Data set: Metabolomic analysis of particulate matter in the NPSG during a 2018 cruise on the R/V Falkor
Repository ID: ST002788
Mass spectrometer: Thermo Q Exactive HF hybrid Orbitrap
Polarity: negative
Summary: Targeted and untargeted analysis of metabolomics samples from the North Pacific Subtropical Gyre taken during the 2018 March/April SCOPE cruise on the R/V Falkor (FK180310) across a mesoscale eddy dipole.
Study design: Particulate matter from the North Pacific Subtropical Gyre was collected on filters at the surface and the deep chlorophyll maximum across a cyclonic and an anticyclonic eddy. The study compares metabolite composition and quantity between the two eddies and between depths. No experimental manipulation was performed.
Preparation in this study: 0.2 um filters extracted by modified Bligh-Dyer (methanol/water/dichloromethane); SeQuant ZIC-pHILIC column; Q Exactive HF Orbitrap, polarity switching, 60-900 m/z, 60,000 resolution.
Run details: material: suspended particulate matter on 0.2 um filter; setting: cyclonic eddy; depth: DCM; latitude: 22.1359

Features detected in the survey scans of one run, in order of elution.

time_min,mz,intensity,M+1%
14.06,94.956,1.7e5,-
14.06,61.009,1.6e5,-
14.06,103.003,1.1e5,-
14.06,154.913,9.1e4,-
14.07,325.849,1.6e5,-
14.07,108.936,1.0e5,-
14.09,91.021,2.8e5,-
14.09,138.943,1.1e5,-
14.10,80.964,4.4e5,-
14.10,115.075,4.4e5,-
14.10,73.028,2.8e5,-
14.10,173.008,1.4e5,-
14.12,243.124,1.5e5,-
14.12,196.927,1.5e5,-
14.12,158.008,1.3e5,-
14.12,112.998,9.7e4,-
14.13,157.086,1.1e5,-
14.15,60.974,1.7e5,-
14.15,96.941,1.1e5,-
14.15,155.071,9.0e4,-
14.18,66.009,7.3e5,-
14.18,92.024,7.0e5,-
14.18,148.051,6.6e5,-
14.18,136.051,6.0e5,-
14.18,107.024,5.2e5,-
14.18,150.066,4.2e5,-
14.18,110.035,3.7e5,-
14.18,94.913,2.8e5,-
14.18,125.035,2.4e5,-
14.18,173.082,2.3e5,-
14.18,99.019,2.0e5,-
14.18,116.024,1.5e5,-
14.18,144.056,1.2e5,-
14.18,89.013,1.0e5,-
14.19,61.027,2.2e5,-
14.21,80.916,4.7e5,-
14.21,156.942,4.5e5,-
14.21,348.870,3.0e5,-
14.21,172.976,1.2e5,-
14.22,147.029,1.7e5,-
14.22,252.921,1.5e5,-
14.25,93.033,2.7e5,-
14.25,61.998,1.6e5,-
14.25,284.268,1.3e5,-
14.25,61.037,1.2e5,-
14.27,61.009,1.7e5,-
14.27,203.093,1.5e5,-
14.28,249.977,5.5e5,-
14.28,277.130,1.9e5,-
14.30,61.017,2.0e5,-
14.30,83.993,1.1e5,-
14.31,61.027,2.7e5,-
14.31,128.967,1.4e5,-
14.33,194.931,3.9e5,-
14.33,88.987,2.5e5,-
14.33,227.419,1.5e5,-
14.33,149.994,9.1e4,-
14.35,192.972,1.0e5,-
14.36,191.975,1.1e5,-
14.38,60.870,4.9e5,-
14.38,146.071,1.6e5,-
14.38,210.078,1.1e5,-
14.38,191.056,9.8e4,-
14.41,108.936,1.2e5,-
14.42,131.035,6.5e5,-
14.42,105.045,5.1e5,-
14.42,130.040,5.1e5,-
14.42,159.067,4.3e5,-
14.42,187.062,2.5e5,-
14.42,111.055,2.3e5,-
14.42,144.056,2.1e5,-
14.42,172.062,2.0e5,-
14.42,198.078,1.7e5,-
14.42,184.062,1.5e5,-
14.42,119.024,1.2e5,-
14.42,113.035,1.2e5,-
14.45,60.957,2.3e5,-
14.48,156.000,1.9e5,-
14.48,60.016,9.1e4,-
14.51,61.002,5.5e5,-
14.51,146.035,1.9e5,-
14.53,171.138,1.4e5,-
14.53,166.054,1.2e5,-
14.55,61.027,2.1e5,-
14.55,60.979,1.6e5,-
14.55,187.097,1.0e5,-
14.56,60.870,5.3e5,-
14.58,240.871,9.6e4,-
14.62,60.974,1.2e5,-
14.62,60.975,1.0e5,-
14.65,136.076,1.1e5,-
14.67,120.056,5.3e5,-
14.67,173.082,2.0e5,-
14.67,177.077,1.8e5,-
14.67,119.060,1.1e5,-
14.68,148.051,7.3e5,-
14.68,68.013,7.0e5,-
14.68,136.051,6.9e5,-
14.68,82.029,6.9e5,-
14.68,131.035,6.9e5,-
14.68,122.035,6.3e5,-
14.68,134.035,5.7e5,-
14.68,171.067,5.7e5,-
14.68,92.024,5.6e5,-
14.68,118.040,5.4e5,-
14.68,105.045,4.9e5,-
14.68,81.045,4.4e5,-
14.68,95.024,4.3e5,-
14.68,150.066,4.2e5,-
14.68,133.051,4.1e5,-
14.68,124.051,3.2e5,-
14.68,110.035,3.0e5,-
14.68,125.035,2.9e5,-
14.68,96.911,2.7e5,-
14.68,187.062,2.3e5,-
14.68,152.046,2.1e5,-
14.68,97.040,1.9e5,-
14.68,111.019,1.7e5,-
14.68,146.071,1.6e5,-
14.68,100.039,1.6e5,-
14.68,69.008,1.2e5,-
14.68,94.029,1.1e5,-
14.68,166.061,1.1e5,-
14.68,183.067,1.0e5,-
14.70,72.008,1.1e5,-
14.70,184.007,9.7e4,-
14.71,60.870,4.6e5,-
14.76,143.107,2.6e5,-
14.76,134.960,1.4e5,-
14.76,117.003,9.2e4,-
14.79,210.078,1.5e5,-
14.79,191.056,1.4e5,-
14.79,139.050,9.6e4,-
14.80,87.044,2.9e5,-
14.82,66.009,5.3e5,-
14.82,107.037,1.3e5,-
14.82,149.994,1.1e5,-
14.82,190.073,1.1e5,-
14.84,130.040,4.9e5,-
14.84,60.870,4.8e5,-
14.84,90.009,3.6e5,-
14.84,93.008,2.3e5,-
14.84,119.024,2.1e5,-
14.84,172.062,2.0e5,-
14.84,201.077,2.0e5,-
14.84,133.040,1.9e5,-
14.84,60.974,1.7e5,-
14.84,146.071,1.6e5,-
14.84,116.024,1.3e5,-
14.85,121.051,5.1e5,-
14.85,122.035,4.5e5,-
14.85,157.051,4.2e5,-
14.85,118.040,4.1e5,-
14.85,159.067,3.4e5,-
14.85,162.067,3.1e5,-
14.85,175.062,2.9e5,-
14.85,121.040,2.8e5,-
14.85,186.078,2.8e5,-
14.85,160.051,2.0e5,-
14.85,198.078,1.6e5,-
14.85,202.073,1.6e5,-
14.85,96.056,1.2e5,-
14.85,174.067,1.1e5,-
14.85,133.059,1.0e5,-
14.85,150.030,1.0e5,-
14.87,60.957,2.6e5,-
14.87,116.019,1.1e5,-
14.87,273.135,1.0e5,-
14.87,72.008,9.4e4,-
14.88,60.967,7.0e5,-
14.88,114.935,2.4e5,-
14.88,284.268,1.4e5,-
14.88,61.037,1.3e5,-
14.90,61.017,3.8e5,-
14.90,138.019,9.7e4,-
14.91,143.070,2.0e5,-
14.91,191.975,1.4e5,-
14.91,231.088,9.7e4,-
14.93,116.928,4.3e5,-
14.94,94.004,1.9e5,-
14.94,160.062,1.1e5,-
14.96,227.416,1.8e5,-
14.96,135.944,1.5e5,-
14.97,176.932,6.7e5,-
14.97,206.951,5.6e5,-
14.97,346.872,4.1e5,-
14.97,348.870,3.7e5,-
14.97,114.019,1.7e5,-
14.97,259.119,1.6e5,-
14.97,219.087,1.1e5,-
14.97,112.985,1.0e5,-
14.99,99.019,1.9e5,-
14.99,134.071,9.9e4,-
15.00,133.984,4.5e5,-
15.02,94.963,1.2e5,-
15.02,155.071,9.3e4,-
15.03,60.975,1.6e5,-
15.05,61.002,7.3e5,-
15.06,234.923,9.9e4,-
15.06,136.076,9.6e4,-
